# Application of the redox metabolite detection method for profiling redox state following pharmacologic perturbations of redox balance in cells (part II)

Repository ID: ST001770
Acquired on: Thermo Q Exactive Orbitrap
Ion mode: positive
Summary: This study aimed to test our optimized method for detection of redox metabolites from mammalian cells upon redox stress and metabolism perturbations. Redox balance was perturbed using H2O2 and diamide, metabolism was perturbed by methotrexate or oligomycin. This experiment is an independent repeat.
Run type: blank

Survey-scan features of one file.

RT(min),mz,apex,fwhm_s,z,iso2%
13.21,766.820,8.7e4,66,-,-
13.21,892.373,6.1e4,13,-,-
13.21,139.017,5.7e4,13,-,-
13.32,382.866,8.9e4,105,-,-
13.39,306.870,1.5e5,107,-,-
13.50,836.599,6.5e4,20,-,-
13.54,836.350,6.2e4,26,-,-
13.68,330.873,5.7e4,134,-,-
13.76,212.105,6.8e4,11,-,-
13.94,193.095,2.1e5,418,-,-
13.94,98.984,1.2e5,20,-,-
13.94,376.892,6.0e4,258,-,-
13.97,227.164,5.6e4,59,-,-
14.05,212.106,6.7e4,26,-,-
14.05,140.068,5.6e4,26,-,-
14.12,278.202,5.6e4,182,-,-
14.38,299.949,5.9e4,250,-,-
14.45,286.928,5.6e4,164,-,-
14.52,405.199,6.5e4,225,-,-
14.52,405.300,6.0e4,24,-,-
14.52,238.180,5.6e4,403,-,-
14.52,102.091,5.5e4,50,-,-
14.59,190.050,5.5e4,199,-,-
14.63,264.901,6.5e4,219,-,-
14.63,759.221,6.3e4,153,1,-
14.74,372.066,8.2e4,112,-,-
14.74,90.091,5.8e4,90,-,-
14.78,169.134,7.0e4,184,-,-
14.92,166.107,5.9e4,182,-,-
14.96,374.063,7.3e4,315,-,-
15.07,224.909,1.7e5,278,-,-
15.18,164.067,5.7e4,46,-,-
15.22,171.101,6.0e4,20,-,-
15.25,277.967,5.6e4,105,-,-
15.29,212.105,6.2e4,15,-,-
15.36,202.927,6.8e4,247,-,-
15.40,212.105,7.6e4,20,-,-
15.40,144.138,6.9e4,215,-,-
15.58,362.897,5.6e4,263,-,-
15.62,320.896,7.8e4,278,-,-
15.62,212.087,5.6e4,72,-,-
15.65,240.924,6.5e4,285,-,-
15.65,180.945,5.6e4,90,-,-
15.69,98.984,1.2e5,22,-,-
15.95,340.895,5.7e4,42,-,-
16.02,344.227,7.2e4,339,-,-
16.13,212.105,5.6e4,13,-,-
16.16,214.099,8.4e4,70,-,-
16.16,388.254,6.1e4,302,-,-
16.27,156.981,7.2e4,232,-,-
16.27,178.956,5.8e4,166,-,-
16.35,432.280,5.8e4,215,-,-
16.38,212.105,6.8e4,26,-,-
16.53,235.154,6.4e4,320,-,-
16.68,98.984,1.1e5,24,-,-
16.82,302.898,1.3e5,337,-,-
17.00,300.902,9.0e4,241,-,-
17.30,463.147,5.6e4,48,-,-
17.33,400.863,9.0e4,232,-,-
17.59,74.096,8.9e5,136,-,-
17.59,362.878,5.9e4,252,-,-
17.62,120.024,4.5e5,210,-,-
17.62,218.942,1.2e5,263,-,-
17.62,98.984,1.1e5,15,-,-
17.66,149.023,1.3e6,180,-,-
17.66,212.106,6.3e4,13,-,-
17.95,276.945,5.6e4,116,-,-
18.32,181.939,6.1e5,24,1,28
18.32,185.940,2.1e5,22,-,-
18.32,222.965,1.6e5,24,-,-
18.32,258.894,8.8e4,22,-,-
18.32,298.927,8.7e4,173,-,-
18.32,259.928,6.8e4,18,-,-
18.32,280.876,6.7e4,20,-,-
18.65,155.118,5.5e4,15,-,-
18.97,304.945,1.0e5,186,-,-
19.05,260.943,5.6e4,155,-,-
19.27,74.096,7.4e5,22,-,-
19.27,135.102,5.7e5,103,-,-
19.27,340.914,6.6e4,61,-,-
19.30,280.935,1.6e5,35,-,-
19.34,322.904,8.7e4,46,-,-
19.34,264.901,6.6e4,37,-,-
19.34,330.873,5.7e4,24,-,-
19.38,206.943,2.2e5,39,-,-
19.38,240.943,2.1e5,64,-,-
19.38,300.911,1.2e5,320,-,-
19.38,312.907,9.9e4,26,-,-
19.38,162.929,5.5e4,72,-,-
19.41,128.953,1.2e6,28,-,-
19.41,140.971,9.0e5,309,-,-
19.41,180.964,5.6e5,39,-,-
19.41,484.895,2.8e5,26,-,-
19.41,234.918,2.1e5,22,-,-
19.41,306.914,1.8e5,31,-,-
19.41,266.922,1.8e5,101,-,-
19.41,286.928,1.4e5,20,-,-
19.41,168.946,1.3e5,26,-,-
19.41,186.912,1.2e5,31,-,-
19.41,216.066,1.1e5,39,-,-
